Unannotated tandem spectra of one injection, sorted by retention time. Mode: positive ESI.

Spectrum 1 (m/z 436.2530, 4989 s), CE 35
168.8639 <29>
179.9828 <25>
183.1161 <25>
184.8743 <25>
208.2503 <34>
237.1158 <31>
251.0388 <28>
348.1094 <30>
361.1665 <27>
364.0071 <28>
394.0545 <36>
395.0832 <76>
400.4463 <29>
401.2802 <35>
405.1541 <29>
417.8464 <100>
420.0766 <40>
427.9284 <23>

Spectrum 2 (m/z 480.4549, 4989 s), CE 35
236.0737 <9>
249.9828 <12>
320.2529 <11>
334.1991 <10>
380.7026 <10>
392.3148 <32>
398.9057 <15>
406.4307 <26>
417.3581 <14>
418.3379 <15>
420.3711 <39>
421.2042 <9>
422.3212 <12>
435.3885 <19>
444.4380 <22>
445.2473 <10>
462.3703 <100>
463.2803 <41>

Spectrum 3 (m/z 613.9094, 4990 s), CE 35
211.1986 <77>
242.9748 <33>
251.1745 <38>
340.7582 <39>
367.2049 <39>
369.3253 <75>
383.4030 <46>
423.2158 <54>
439.3419 <43>
445.0945 <42>
456.0923 <38>
482.7891 <48>
555.3233 <46>
567.3311 <60>
578.0390 <45>
595.7747 <100>
596.5010 <40>
604.7889 <40>

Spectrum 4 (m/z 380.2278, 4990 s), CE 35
181.0939 <13>
187.0464 <10>
260.2296 <16>
265.2263 <15>
291.0228 <24>
292.2100 <20>
307.0176 <10>
314.0638 <11>
320.2474 <25>
321.1186 <20>
333.1479 <10>
334.1783 <11>
345.1418 <26>
351.4353 <15>
361.3517 <23>
362.2586 <100>
363.1875 <66>
371.3795 <28>

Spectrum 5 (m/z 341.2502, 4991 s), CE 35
307.3000 <8>
325.1823 <100>

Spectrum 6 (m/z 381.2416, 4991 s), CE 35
209.2251 <5>
237.1685 <6>
293.2088 <4>
307.0145 <3>
321.1032 <4>
335.3386 <8>
363.2207 <100>

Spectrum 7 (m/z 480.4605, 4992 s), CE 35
155.0984 <41>
194.8466 <23>
215.0401 <16>
277.2658 <29>
356.3958 <35>
364.2652 <21>
378.9676 <20>
392.4164 <41>
400.7017 <19>
419.1872 <18>
420.4850 <62>
422.3611 <20>
428.7667 <22>
434.4416 <28>
438.9632 <38>
445.3601 <18>
461.8769 <100>
463.1297 <97>

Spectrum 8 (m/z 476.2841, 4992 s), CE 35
223.1432 <15>
249.0163 <25>
254.8780 <16>
284.9583 <18>
322.2292 <16>
328.2643 <15>
335.2214 <28>
345.8380 <34>
367.9073 <47>
376.4331 <17>
388.2273 <16>
394.0865 <21>
416.4973 <53>
420.2988 <95>
435.1245 <29>
441.2462 <100>
458.2370 <71>
459.3513 <74>

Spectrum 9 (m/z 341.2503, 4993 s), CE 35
121.0415 <3>
135.0526 <3>
247.2072 <6>
323.2752 <100>

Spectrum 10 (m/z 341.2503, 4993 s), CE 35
301.3049 <3>
307.3586 <7>
325.2168 <100>

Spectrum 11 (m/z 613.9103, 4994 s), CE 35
263.2393 <39>
279.1241 <67>
309.1334 <36>
311.2174 <26>
365.0380 <29>
475.5596 <25>
481.1905 <33>
483.1917 <42>
506.3643 <27>
525.1898 <30>
539.2997 <24>
541.3144 <35>
553.3842 <38>
555.5257 <43>
569.1212 <27>
578.6873 <27>
595.2873 <100>
596.1501 <33>

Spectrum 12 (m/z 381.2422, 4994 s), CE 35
293.0836 <8>
321.1654 <9>
323.0163 <5>
345.2593 <5>
363.2383 <100>

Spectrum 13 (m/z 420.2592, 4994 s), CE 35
168.9987 <9>
263.1660 <9>
279.1614 <11>
285.0952 <9>
287.1224 <9>
300.8338 <11>
333.2303 <19>
343.1274 <10>
352.4055 <21>
353.0118 <13>
364.1838 <18>
376.4120 <51>
384.2322 <17>
385.2143 <24>
401.3398 <30>
402.4249 <100>
403.3065 <34>
411.8698 <9>

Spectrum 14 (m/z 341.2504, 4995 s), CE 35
121.0264 <3>
135.0906 <3>
247.1978 <5>
323.2126 <100>

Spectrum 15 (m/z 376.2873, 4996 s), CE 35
122.8913 <13>
209.0136 <14>
247.1849 <12>
263.2669 <15>
291.1517 <17>
302.1111 <18>
317.2481 <31>
319.0947 <19>
320.1458 <19>
321.0605 <32>
330.3075 <12>
331.1738 <22>
332.1447 <15>
340.9836 <64>
348.2424 <17>
358.1908 <100>
359.1174 <93>
367.3889 <20>

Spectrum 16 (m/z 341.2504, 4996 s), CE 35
307.3326 <6>
325.1603 <100>

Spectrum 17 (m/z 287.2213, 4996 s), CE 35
95.0702 <9>
110.9774 <5>
124.9969 <9>
145.0590 <4>
174.9406 <15>
187.0073 <11>
194.1969 <5>
197.0588 <5>
223.0019 <5>
224.9304 <26>
227.2848 <9>
229.1979 <5>
230.1528 <5>
241.0079 <6>
255.3004 <88>
259.2955 <14>
269.1852 <100>
270.0287 <5>

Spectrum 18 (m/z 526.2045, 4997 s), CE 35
235.1576 <27>
239.0964 <23>
270.0188 <17>
279.0341 <34>
310.1717 <32>
366.3199 <18>
399.4398 <19>
431.2678 <21>
434.3377 <18>
440.0747 <18>
466.3079 <28>
480.1631 <20>
482.3591 <15>
497.9556 <34>
507.2311 <21>
508.0673 <100>
509.0649 <46>
511.2695 <16>

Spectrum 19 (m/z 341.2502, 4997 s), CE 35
120.9292 <4>
247.2892 <4>
305.3599 <3>
323.2037 <100>

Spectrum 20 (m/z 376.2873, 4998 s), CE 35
153.1931 <14>
184.9222 <18>
199.2021 <17>
205.1140 <14>
256.9019 <24>
302.2595 <14>
312.3478 <8>
318.2562 <20>
319.2133 <27>
320.2700 <40>
327.2240 <34>
330.2787 <8>
332.3138 <15>
339.2915 <10>
340.9497 <31>
346.7284 <18>
358.1951 <100>
359.1591 <51>

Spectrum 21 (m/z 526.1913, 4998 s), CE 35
171.0098 <22>
231.0463 <26>
233.0383 <29>
255.2807 <35>
287.1957 <23>
337.3562 <41>
399.4865 <23>
423.4849 <44>
437.2967 <32>
462.9089 <41>
465.5001 <31>
477.2751 <54>
482.3894 <23>
489.1638 <29>
503.6126 <62>
507.2717 <100>
508.2001 <38>
508.9247 <90>

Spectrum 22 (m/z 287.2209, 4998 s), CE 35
122.9968 <16>
149.0987 <6>
174.8235 <18>
176.9528 <24>
183.1015 <3>
186.8793 <18>
188.8128 <5>
224.9111 <21>
227.1190 <6>
231.0613 <15>
241.1040 <8>
246.0799 <5>
251.2646 <10>
255.1503 <100>
259.1633 <4>
268.9621 <58>
269.9529 <8>
272.9131 <5>

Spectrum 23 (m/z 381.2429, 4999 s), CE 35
237.2171 <4>
279.0793 <4>
293.2202 <8>
320.3858 <3>
321.3122 <7>
323.0648 <8>
345.2164 <4>
363.3514 <100>

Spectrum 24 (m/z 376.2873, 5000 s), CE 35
112.8444 <7>
168.9496 <28>
173.0191 <11>
178.9957 <7>
211.2086 <11>
231.2242 <10>
238.2697 <12>
255.2624 <11>
268.9456 <15>
291.1750 <19>
320.1563 <23>
330.9936 <16>
340.3334 <10>
341.4189 <36>
344.8348 <30>
358.3050 <100>
359.1758 <62>
362.4094 <9>

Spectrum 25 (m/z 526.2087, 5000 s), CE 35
297.1397 <21>
327.2649 <28>
375.2304 <14>
384.3112 <28>
435.0822 <23>
436.0035 <14>
452.4407 <39>
454.2398 <15>
467.3584 <26>
470.4868 <28>
471.2112 <15>
484.5605 <15>
490.3491 <24>
491.3199 <30>
494.7066 <29>
498.0604 <18>
507.8555 <100>
508.6165 <40>

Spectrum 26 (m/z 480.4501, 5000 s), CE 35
243.2940 <9>
268.0038 <12>
292.0044 <9>
338.9937 <13>
340.3595 <8>
348.3779 <10>
380.9407 <22>
421.7276 <30>
422.4642 <13>
423.3441 <30>
428.9060 <9>
436.2569 <9>
439.0070 <14>
444.4519 <25>
445.2393 <19>
453.4857 <8>
462.3645 <100>
463.1968 <11>

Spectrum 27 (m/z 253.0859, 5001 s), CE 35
94.9714 <6>
123.0678 <7>
128.9616 <12>
141.0403 <12>
150.9398 <100>
152.1085 <4>
165.1825 <5>
176.8655 <4>
179.0666 <4>
191.1582 <4>
195.1116 <19>
197.0922 <11>
207.1358 <7>
209.1279 <5>
217.1050 <11>
225.1031 <24>
235.1761 <43>
238.0453 <11>

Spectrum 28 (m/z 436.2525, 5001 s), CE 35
134.1309 <10>
158.0130 <7>
193.0659 <12>
265.1161 <8>
268.2064 <19>
348.1166 <10>
349.1082 <9>
360.3310 <9>
364.2382 <11>
365.0666 <8>
375.2079 <13>
378.0667 <22>
398.3103 <9>
416.4475 <7>
417.3891 <14>
418.4243 <100>
419.3126 <7>
426.7444 <13>

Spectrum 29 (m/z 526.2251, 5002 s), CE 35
182.0921 <18>
237.2591 <26>
253.0965 <66>
267.2008 <30>
317.2215 <31>
335.2855 <26>
398.2543 <17>
410.3338 <22>
425.1566 <27>
451.1854 <45>
466.3365 <35>
468.1603 <24>
477.1705 <17>
479.4055 <17>
495.2173 <45>
507.3252 <33>
508.4675 <100>
509.3730 <24>

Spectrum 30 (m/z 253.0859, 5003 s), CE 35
108.9992 <7>
120.9345 <7>
122.8848 <11>
128.9547 <12>
149.0680 <12>
150.9275 <92>
155.0905 <9>
175.1435 <23>
189.2288 <7>
193.2150 <9>
195.0638 <12>
197.2082 <14>
211.1214 <12>
217.2168 <26>
224.2410 <9>
225.0914 <32>
235.0910 <100>
238.1518 <29>

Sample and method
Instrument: LTQ-FT (Thermo Fisher Scientific)
Sample: a blank or control run
Dataset: LC-MS analysis of parsley
Accession: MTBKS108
